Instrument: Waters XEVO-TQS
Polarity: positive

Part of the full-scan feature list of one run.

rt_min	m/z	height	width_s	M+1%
9.21	219.806	2.1e7	32	-
9.21	359.209	1.9e7	41	-
9.21	219.614	1.7e7	40	-
9.21	220.318	1.7e7	31	-
9.22	219.102	1.3e8	36	-
9.22	219.230	1.2e8	38	-
9.22	218.782	1.2e8	37	-
9.22	358.825	2.1e7	44	-
9.22	220.254	1.8e7	31	-
9.22	355.368	1.6e7	38	-
9.22	219.678	1.6e7	35	-
9.24	218.910	1.3e8	38	-
9.24	219.422	6.1e7	35	-
9.24	218.461	2.5e7	35	-
9.24	358.761	2.0e7	38	-
9.24	359.273	1.8e7	41	-
9.24	220.382	1.4e7	26	-
9.24	241.119	8.1e6	38	-
9.26	358.633	1.9e7	46	-
9.26	219.870	1.9e7	34	-
9.27	218.846	1.2e8	35	-
9.27	218.525	6.7e7	35	-
9.27	358.889	2.2e7	43	-
9.27	359.017	2.2e7	45	-
9.27	219.998	2.0e7	35	-
9.27	606.396	8.6e6	63	-
9.27	359.529	8.3e6	37	-
9.29	218.974	1.3e8	39	-
9.29	605.885	1.4e7	59	-
9.29	609.533	1.1e7	51	-
9.31	609.597	9.7e6	51	-
9.31	609.853	8.6e6	68	-
9.37	359.593	7.4e6	35	-
9.47	226.270	9.7e6	10	-
9.51	225.886	9.8e6	17	-
9.51	225.950	9.5e6	23	-
9.52	226.142	8.8e6	17	-
9.52	226.078	8.6e6	19	-
9.52	225.630	7.5e6	23	-
9.56	226.014	7.4e6	24	-
